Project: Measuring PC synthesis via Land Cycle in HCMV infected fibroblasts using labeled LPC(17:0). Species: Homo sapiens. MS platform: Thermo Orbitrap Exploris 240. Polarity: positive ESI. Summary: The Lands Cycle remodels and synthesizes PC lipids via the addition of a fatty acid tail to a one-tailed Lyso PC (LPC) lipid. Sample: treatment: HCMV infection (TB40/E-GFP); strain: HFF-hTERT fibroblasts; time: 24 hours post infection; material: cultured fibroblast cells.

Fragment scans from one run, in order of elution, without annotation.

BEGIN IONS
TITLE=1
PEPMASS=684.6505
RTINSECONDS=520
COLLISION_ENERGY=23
73.0465 3
90.0491 2
102.1276 29
110.9908 2
149.0450 4
167.0558 4
221.0844 15
222.0854 2
225.0429 7
239.0949 15
295.1018 5
299.0620 10
300.0629 3
301.2131 4
341.0180 8
342.3858 2
355.0698 50
356.0713 13
359.0281 35
360.0288 7
429.0884 100
430.0894 35
475.0003 2
489.0562 5
490.0546 3
684.6550 3
END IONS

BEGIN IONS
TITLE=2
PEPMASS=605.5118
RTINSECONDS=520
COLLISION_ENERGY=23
605.5099 100
END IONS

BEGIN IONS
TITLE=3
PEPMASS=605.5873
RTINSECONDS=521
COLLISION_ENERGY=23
605.5102 100
END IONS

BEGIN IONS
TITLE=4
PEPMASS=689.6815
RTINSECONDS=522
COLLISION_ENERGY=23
102.1278 68
107.9669 24
142.9703 21
152.8985 18
166.1140 20
175.1362 19
202.0889 36
241.9015 20
301.2116 18
335.2573 22
363.1797 26
377.1984 55
433.3215 21
605.5118 100
END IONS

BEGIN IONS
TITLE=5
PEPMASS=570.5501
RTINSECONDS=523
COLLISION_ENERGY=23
71.0855 2
81.0698 1
83.0855 1
85.1011 1
95.0856 2
97.1013 1
109.1011 1
123.1168 1
239.2372 2
253.2527 2
570.5502 100
END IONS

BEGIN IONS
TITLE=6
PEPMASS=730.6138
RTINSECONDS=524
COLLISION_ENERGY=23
76.9469 15
184.0733 100
301.0264 17
339.2889 27
449.7542 21
680.4135 19
685.2019 22
END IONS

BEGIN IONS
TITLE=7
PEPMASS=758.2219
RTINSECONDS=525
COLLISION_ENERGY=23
101.9944 3
102.1279 5
130.9456 3
149.0450 11
167.0556 4
168.1860 3
184.0732 100
221.0848 13
225.0433 9
239.0950 18
255.8913 3
281.0507 31
295.1038 4
299.0617 84
311.2595 4
339.2901 9
341.0189 8
355.0699 31
359.0285 31
367.3205 13
381.3365 13
392.2924 3
395.3521 11
415.0367 38
429.0886 48
475.0031 5
503.1066 47
758.2249 7
END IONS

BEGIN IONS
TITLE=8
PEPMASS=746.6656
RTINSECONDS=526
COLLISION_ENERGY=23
102.1280 3
184.0733 100
605.5494 6
END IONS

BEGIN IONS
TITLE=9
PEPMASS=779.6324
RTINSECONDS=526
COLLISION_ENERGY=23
184.0733 100
655.6176 15
779.6213 46
END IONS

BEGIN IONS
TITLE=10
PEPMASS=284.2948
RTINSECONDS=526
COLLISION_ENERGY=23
284.2946 100
END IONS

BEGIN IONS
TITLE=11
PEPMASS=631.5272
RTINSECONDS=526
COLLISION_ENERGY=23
631.5265 100
END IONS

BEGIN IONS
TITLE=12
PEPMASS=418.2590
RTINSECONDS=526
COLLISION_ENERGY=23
52.0816 81
57.9460 76
57.9715 95
85.9021 95
178.9676 100
300.7259 87
END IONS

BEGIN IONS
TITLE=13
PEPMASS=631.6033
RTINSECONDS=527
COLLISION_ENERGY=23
631.5262 100
END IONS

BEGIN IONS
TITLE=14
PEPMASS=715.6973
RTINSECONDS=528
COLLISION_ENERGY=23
102.1279 93
118.1431 28
137.9604 32
142.8916 30
154.1362 32
315.6814 34
631.5277 100
END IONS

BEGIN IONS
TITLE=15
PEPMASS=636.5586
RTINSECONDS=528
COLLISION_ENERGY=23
264.2685 1
354.3360 1
366.3030 1
618.6182 1
636.5573 100
END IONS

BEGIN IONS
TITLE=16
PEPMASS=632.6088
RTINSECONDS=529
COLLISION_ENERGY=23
631.5264 1
632.5306 100
632.5937 11
END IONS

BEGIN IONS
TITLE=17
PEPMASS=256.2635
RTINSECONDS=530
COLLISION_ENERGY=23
256.2633 100
END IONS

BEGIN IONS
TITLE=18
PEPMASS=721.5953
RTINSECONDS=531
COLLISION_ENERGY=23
184.0728 1
721.5941 100
END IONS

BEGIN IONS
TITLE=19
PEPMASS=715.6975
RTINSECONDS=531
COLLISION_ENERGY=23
184.0739 56
202.0888 47
206.9713 40
341.3055 44
415.3410 45
440.6785 31
580.4226 35
631.5276 44
681.6048 100
END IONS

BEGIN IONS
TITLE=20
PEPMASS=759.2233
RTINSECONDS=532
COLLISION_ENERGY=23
149.0448 5
167.0552 5
184.0733 100
185.0774 4
207.0318 3
221.0853 5
239.0959 5
240.0972 3
281.0509 15
282.0522 7
299.0618 36
300.0620 22
341.0180 5
354.9894 3
355.0697 13
356.0717 10
359.0037 4
359.0278 18
360.0292 8
374.2459 3
415.0376 10
416.0363 16
429.0886 13
430.0891 21
503.1071 10
504.1068 17
629.4714 3
685.0724 4
END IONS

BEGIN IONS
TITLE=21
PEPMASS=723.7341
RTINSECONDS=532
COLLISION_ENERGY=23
184.0737 63
218.1490 51
264.2684 65
399.0150 62
420.7745 56
489.0860 51
553.9879 60
604.5999 100
END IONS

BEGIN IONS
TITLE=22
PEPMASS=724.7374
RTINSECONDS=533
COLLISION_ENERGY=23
86.8751 63
184.0732 100
354.1235 57
357.0455 58
445.1057 61
605.6060 76
END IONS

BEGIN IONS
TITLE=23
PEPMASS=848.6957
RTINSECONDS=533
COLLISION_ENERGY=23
184.0734 3
789.5742 1
848.6949 100
END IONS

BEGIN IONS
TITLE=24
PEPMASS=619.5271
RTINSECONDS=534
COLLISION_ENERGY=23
349.2724 1
619.5276 100
END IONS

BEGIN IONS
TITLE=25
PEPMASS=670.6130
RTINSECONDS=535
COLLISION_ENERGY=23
670.6097 100
END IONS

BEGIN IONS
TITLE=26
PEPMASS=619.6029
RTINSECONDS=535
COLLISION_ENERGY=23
349.2710 100
END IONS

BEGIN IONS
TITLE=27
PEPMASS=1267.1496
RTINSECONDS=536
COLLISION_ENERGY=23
619.5275 3
670.6105 100
671.6136 7
END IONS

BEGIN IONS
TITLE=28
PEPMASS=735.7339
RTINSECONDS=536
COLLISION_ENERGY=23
97.8893 9
184.0732 100
185.0768 16
264.2683 18
265.0699 9
267.9375 9
315.7927 11
END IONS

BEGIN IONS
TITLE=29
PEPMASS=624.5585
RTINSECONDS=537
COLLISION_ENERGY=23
68.0531 1
95.0853 1
239.0950 1
295.1027 1
495.2645 1
512.2462 1
606.6165 1
624.5581 100
END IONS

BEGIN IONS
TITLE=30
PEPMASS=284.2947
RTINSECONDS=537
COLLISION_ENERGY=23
284.2946 100
END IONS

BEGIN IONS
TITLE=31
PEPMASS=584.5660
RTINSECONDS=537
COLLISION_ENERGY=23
71.0854 1
81.0698 1
83.0855 1
85.1012 1
95.0856 2
97.1009 1
109.1012 1
123.1166 1
253.2523 2
584.5656 100
END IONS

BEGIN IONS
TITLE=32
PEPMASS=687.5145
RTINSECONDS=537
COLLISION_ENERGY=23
73.0463 3
90.9767 5
221.0838 3
223.0813 3
264.2687 11
307.2806 2
308.8835 2
315.2290 3
347.1147 3
355.0707 3
356.0710 3
357.0676 10
358.0670 6
359.0302 5
360.0274 4
361.0256 4
362.0254 4
430.0894 11
431.0862 14
432.0878 13
433.0871 3
497.7113 2
532.0699 3
579.3138 2
583.4811 3
619.5271 100
620.5342 3
659.5764 3
675.2657 3
687.5144 25
END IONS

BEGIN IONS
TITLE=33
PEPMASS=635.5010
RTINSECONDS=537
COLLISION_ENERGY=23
87.1145 14
96.8823 13
140.9181 15
341.2368 19
508.2422 14
520.2526 16
580.5627 14
618.6200 21
635.4940 100
END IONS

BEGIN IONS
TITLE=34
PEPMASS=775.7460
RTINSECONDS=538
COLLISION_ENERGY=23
85.1013 4
100.8738 2
102.1276 53
184.0732 100
185.0768 15
264.2684 3
590.5239 2
591.5331 20
634.6220 6
639.0900 2
755.5204 16
END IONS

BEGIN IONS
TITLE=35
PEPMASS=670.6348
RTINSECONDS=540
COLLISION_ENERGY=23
102.1276 100
481.4251 98
END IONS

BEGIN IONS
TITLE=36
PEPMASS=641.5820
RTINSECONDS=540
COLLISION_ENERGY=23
128.1479 44
159.1750 51
230.9150 43
269.9211 49
277.8327 45
301.2109 69
329.2422 59
458.7531 47
481.4260 98
498.8797 48
566.7947 48
606.5541 100
END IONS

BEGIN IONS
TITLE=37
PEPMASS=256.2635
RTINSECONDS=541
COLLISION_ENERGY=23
256.2632 100
END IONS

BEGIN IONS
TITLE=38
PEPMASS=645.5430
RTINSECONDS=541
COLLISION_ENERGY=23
645.5421 100
END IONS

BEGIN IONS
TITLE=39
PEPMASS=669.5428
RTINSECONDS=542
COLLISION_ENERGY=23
260.1305 1
264.2679 1
329.2471 1
385.2718 1
453.3958 1
481.4255 1
633.6401 1
651.6472 7
669.5432 100
END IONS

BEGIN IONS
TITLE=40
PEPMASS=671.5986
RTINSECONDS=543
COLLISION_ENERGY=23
102.1277 12
108.9234 5
228.0969 5
365.4164 6
397.3342 8
398.3354 16
425.3616 23
426.3659 39
453.3933 29
454.3973 61
481.3398 6
481.4259 32
482.4284 100
509.4554 24
510.4602 42
573.4872 11
657.6021 9
END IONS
